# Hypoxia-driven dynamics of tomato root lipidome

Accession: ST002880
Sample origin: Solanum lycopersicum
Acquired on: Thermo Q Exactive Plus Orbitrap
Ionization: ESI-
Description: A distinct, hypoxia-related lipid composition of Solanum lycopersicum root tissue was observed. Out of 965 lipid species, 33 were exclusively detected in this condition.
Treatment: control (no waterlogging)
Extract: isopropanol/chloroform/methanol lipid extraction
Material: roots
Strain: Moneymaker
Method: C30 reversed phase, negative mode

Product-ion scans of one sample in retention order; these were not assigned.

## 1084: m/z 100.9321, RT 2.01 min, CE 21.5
100.9321 100
56.9926 1

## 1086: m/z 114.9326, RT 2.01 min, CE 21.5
114.9327 100
99.9243 77
68.9942 11
97.9299 5

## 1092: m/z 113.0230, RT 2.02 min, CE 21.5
68.9942 100

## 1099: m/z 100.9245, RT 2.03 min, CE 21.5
100.9245 100
83.9293 1
57.0254 1

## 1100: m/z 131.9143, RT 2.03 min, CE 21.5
115.9193 100
99.9244 23
100.9322 6
70.8869 5

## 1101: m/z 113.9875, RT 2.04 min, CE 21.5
69.9976 100
68.9942 95
97.9299 63
113.9878 19
70.9987 18
70.9944 14
52.0229 5

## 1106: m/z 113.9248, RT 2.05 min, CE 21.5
113.9249 100
68.9942 20
69.9976 18
97.9297 10
98.9709 1

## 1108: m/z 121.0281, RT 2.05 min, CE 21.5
121.0281 100
70.5205 19
52.2734 3
56.6569 3
75.3653 3
65.1487 3
115.6840 2
66.4112 2

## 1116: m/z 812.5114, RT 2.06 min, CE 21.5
293.1794 100
70.0867 26
293.2128 4
574.9310 3

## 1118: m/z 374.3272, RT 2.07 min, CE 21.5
69.5843 100
276.0449 8
78.2559 7
113.1035 7
59.1643 7
50.3318 6
134.7364 6
77.6135 6

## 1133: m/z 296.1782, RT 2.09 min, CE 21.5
296.1792 100
200.8578 5
202.8571 3
127.0156 2
126.8688 2

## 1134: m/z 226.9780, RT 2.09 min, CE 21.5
112.9840 100
68.9940 6
146.8766 5
134.0021 4
72.0302 4
101.0983 4
56.9934 4

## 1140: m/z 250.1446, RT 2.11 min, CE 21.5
250.1446 100
70.8553 7
70.8512 4
76.5075 2
101.2806 2
57.6145 2
62.4321 2

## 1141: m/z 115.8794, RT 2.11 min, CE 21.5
99.9243 100
115.8819 6

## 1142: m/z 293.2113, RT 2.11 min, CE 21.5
96.9582 100

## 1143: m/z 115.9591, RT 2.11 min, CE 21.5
99.9243 100

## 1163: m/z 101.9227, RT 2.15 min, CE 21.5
99.9243 100
101.9226 28

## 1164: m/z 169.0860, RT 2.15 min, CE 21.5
125.0959 100
70.7978 56
169.0858 33
53.0222 11
120.6463 10
69.2064 9

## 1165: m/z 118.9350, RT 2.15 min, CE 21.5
100.9243 100
99.9241 55
101.9226 28
63.9232 17

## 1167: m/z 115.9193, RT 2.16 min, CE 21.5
115.9193 100
99.9243 12
69.0191 8
69.0150 1

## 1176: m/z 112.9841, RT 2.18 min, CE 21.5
68.9942 100
112.9842 10

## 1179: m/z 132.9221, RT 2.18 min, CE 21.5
115.9193 100
132.9221 21
100.9321 7
116.9194 6

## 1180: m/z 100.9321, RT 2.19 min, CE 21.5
100.9320 100
83.9291 1

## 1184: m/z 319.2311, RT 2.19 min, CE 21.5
319.2308 100
70.8067 12
70.8109 9
79.7802 4
124.8188 4
63.8678 4
253.7987 3
65.1978 3
55.7681 3
55.0329 3

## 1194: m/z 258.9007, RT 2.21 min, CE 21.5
200.8581 100
99.9242 4

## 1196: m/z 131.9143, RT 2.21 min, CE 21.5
115.9193 100
99.9243 23
100.9320 4

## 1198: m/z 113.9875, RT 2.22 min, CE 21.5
68.9942 100
69.9976 88
97.9297 70
70.9970 41
113.9872 18
102.9535 9

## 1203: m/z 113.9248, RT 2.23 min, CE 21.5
113.9248 100
68.9942 17
69.9975 16
97.9297 10
76.9601 1

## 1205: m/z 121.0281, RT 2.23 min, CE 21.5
121.0281 100
70.5191 22
100.9246 4
77.6534 3
89.3080 3
75.5499 3
50.6032 3

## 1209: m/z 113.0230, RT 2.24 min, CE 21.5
68.9942 100

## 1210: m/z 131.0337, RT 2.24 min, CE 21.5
69.0504 100
99.9243 72
113.9248 68
69.0547 20
87.0438 12
131.0344 5

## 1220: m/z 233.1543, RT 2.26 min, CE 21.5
233.1543 100
75.0812 2
96.9730 2
51.0509 2
119.9237 2

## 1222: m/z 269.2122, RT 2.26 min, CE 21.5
269.2120 100
223.2693 3

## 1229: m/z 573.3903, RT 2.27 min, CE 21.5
513.3688 100
288.2924 85
57.0420 7
53.9377 5
339.8260 5
309.8098 5

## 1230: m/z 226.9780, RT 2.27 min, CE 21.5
112.9840 100
71.1785 21
71.1746 20
110.6630 7
197.8535 6
109.7191 6
71.1665 6

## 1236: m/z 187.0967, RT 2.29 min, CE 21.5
187.0968 100
125.0958 43
113.9250 41
97.9299 18
99.9243 17
98.9378 14
142.9278 13
94.9119 5
160.0865 4
138.8845 4
67.1006 4
61.9424 4

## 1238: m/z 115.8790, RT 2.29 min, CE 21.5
99.9243 100

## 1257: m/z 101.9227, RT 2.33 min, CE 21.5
99.9243 100
101.9225 26

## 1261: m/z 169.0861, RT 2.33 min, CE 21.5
125.0959 100
169.0859 40
71.1757 39
71.1795 25
71.1689 12
120.7793 11
143.3516 10
67.9401 9
102.6694 9
117.3756 9

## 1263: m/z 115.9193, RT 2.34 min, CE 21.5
115.9193 100
99.9243 10
70.4401 3

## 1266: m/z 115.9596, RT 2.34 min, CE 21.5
99.9243 100
69.0162 13
69.0204 12
115.9598 6

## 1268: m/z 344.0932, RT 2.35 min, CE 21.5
299.0952 100
99.9243 69
115.9193 43
144.9224 36
149.9360 31
193.9256 20
272.1437 13
148.9175 12
294.6953 11
209.8670 11
342.3568 11
283.0477 10
231.9807 10

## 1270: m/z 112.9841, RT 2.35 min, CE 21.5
68.9942 100
112.9841 11

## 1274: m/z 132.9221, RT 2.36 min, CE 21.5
115.9193 100
132.9221 20
100.9320 6
116.9195 4

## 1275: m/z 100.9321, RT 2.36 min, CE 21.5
100.9321 100
83.9292 1

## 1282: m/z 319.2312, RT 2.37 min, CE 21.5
319.2310 100
261.9836 3
123.0589 2
255.3054 2

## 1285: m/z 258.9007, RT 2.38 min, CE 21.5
200.8580 100
99.9240 4

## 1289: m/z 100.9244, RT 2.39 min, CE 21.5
100.9320 100
100.9244 63
99.9243 45
100.9630 1

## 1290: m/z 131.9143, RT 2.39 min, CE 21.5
115.9193 100
99.9243 19
100.9320 5
70.8900 5
70.8857 3

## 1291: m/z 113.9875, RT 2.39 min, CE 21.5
68.9942 100
69.9976 79
97.9296 44
113.9878 11
112.1298 6

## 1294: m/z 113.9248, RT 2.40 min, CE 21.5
113.9248 100
68.9942 20
69.9975 16
97.9297 12

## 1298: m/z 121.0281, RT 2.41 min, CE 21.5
121.0281 100
70.9087 12
70.9046 6
53.0483 4
71.0159 3

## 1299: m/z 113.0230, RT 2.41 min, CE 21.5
68.9942 100

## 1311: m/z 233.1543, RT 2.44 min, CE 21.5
233.1543 100
71.0642 10
176.9054 2
86.8755 2
90.0895 2

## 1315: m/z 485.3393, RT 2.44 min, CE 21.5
288.2924 100
485.3369 40
261.8416 4
73.9290 4
60.9886 3
193.2119 3
62.0669 3

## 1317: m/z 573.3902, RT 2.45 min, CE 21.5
513.3688 100
288.2924 60
57.0422 6

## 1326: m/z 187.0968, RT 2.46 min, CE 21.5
187.0967 100
113.9248 47
125.0958 39
98.9374 23
97.9298 22
99.9241 18
142.9274 15
159.8921 11
115.9190 7
158.8913 7
116.9267 5
56.9633 5

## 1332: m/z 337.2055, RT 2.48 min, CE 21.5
337.2054 100
246.8231 4
202.9527 3
319.9497 3
181.9606 3
88.9719 3
237.8680 3
112.8798 3
63.0242 3
75.8766 2
210.2155 2
54.9339 2

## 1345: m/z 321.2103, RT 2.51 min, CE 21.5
321.2099 100
259.8354 1
81.9648 1
199.9526 1
55.9176 1

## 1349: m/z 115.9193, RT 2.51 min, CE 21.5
115.9193 100
99.9242 11

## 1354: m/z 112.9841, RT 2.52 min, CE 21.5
68.9942 100
112.9841 10

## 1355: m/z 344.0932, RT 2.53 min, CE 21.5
69.0149 100
299.0955 53
99.9242 35
115.9193 27
69.0191 20
144.9224 19
100.9322 11
149.9355 11
193.9264 7
269.0694 5
116.9272 5
292.0811 5
279.8739 4
91.9310 4

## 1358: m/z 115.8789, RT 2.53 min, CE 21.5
99.9243 100
115.8791 7

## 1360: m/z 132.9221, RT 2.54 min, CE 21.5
115.9193 100
132.9221 21
100.9321 6
116.9195 4

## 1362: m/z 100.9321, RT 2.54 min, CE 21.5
100.9321 100
66.0121 1

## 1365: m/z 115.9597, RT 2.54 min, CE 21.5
99.9243 100
70.5033 18
115.9609 5

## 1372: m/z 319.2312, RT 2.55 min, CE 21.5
319.2312 100
70.8697 9
70.8654 5
54.1806 3
188.0536 3
74.8646 2
245.6187 2
52.5019 2
53.6270 2
162.4673 2
57.6818 2
138.0318 2
58.1140 2
51.5989 2

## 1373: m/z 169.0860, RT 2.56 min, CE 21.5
125.0958 100
71.1762 31
169.0856 26
71.1797 21
71.1708 13
129.2140 10
55.7859 9
57.2919 9
59.3170 9
119.1712 9
85.3557 9
88.8037 9
58.3186 9

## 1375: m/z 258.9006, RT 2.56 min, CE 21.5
200.8581 100
99.9242 4

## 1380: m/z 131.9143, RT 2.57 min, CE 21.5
115.9193 100
99.9242 20
70.8889 7
100.9319 6

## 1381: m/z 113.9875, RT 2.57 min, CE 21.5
68.9943 100
69.9975 79
97.9299 51
113.9875 24

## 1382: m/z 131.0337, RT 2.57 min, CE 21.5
99.9243 100
113.9248 87
87.0435 21
131.0336 15
51.9500 6
68.9876 6

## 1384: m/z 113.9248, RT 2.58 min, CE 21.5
113.9248 100
68.9942 18
69.9975 16
97.9297 10

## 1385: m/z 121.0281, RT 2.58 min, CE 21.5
121.0281 100
70.4127 24
70.4166 5
70.6421 3
54.9934 3
61.7091 3

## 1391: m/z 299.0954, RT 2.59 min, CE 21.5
299.0957 100
116.9270 13
122.1224 3
219.7851 3

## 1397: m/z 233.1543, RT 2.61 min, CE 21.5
233.1543 100
68.9943 45
68.9902 7
191.1037 2
127.0400 2
133.8352 2
99.8887 2

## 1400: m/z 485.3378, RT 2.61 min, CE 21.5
288.2924 100
485.3379 65
71.0679 4
53.9275 4
196.0368 4
214.0474 3

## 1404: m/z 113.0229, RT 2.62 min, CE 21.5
68.9942 100

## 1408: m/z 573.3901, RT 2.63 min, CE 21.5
513.3688 100
288.2925 39
57.0422 6

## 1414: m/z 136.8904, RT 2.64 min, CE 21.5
136.8906 100
93.0333 8
128.8631 7

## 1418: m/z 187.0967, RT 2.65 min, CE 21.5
187.0966 100
113.9248 38
125.0956 36
98.9377 18
97.9298 12
99.9243 11
142.9281 10
158.8919 10
116.9272 8
115.9194 6
159.8935 6
143.8970 4

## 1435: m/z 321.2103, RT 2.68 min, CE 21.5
321.2104 100
96.9593 1

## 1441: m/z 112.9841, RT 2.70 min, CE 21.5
68.9942 100
112.9841 11

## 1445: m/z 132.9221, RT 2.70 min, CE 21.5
115.9193 100
132.9221 23
69.0162 14
100.9321 7
116.9195 5

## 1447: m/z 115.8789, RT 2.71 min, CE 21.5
99.9242 100
70.4174 15

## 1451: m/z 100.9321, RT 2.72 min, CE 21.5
100.9321 100
100.9245 60
99.9243 44
100.8989 1
99.8922 1

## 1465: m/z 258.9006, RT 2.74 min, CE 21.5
200.8581 100
99.9242 4

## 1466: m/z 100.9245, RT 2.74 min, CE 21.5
100.9245 100
83.9291 1

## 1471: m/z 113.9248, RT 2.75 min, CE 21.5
113.9248 100
69.9975 22
68.9942 21
97.9298 10
59.9609 1
63.8829 1

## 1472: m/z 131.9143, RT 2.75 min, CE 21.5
115.9193 100
99.9243 19
70.8879 6
100.9323 6

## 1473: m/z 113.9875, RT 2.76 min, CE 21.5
68.9942 100
69.9976 83
97.9299 47
113.9877 20
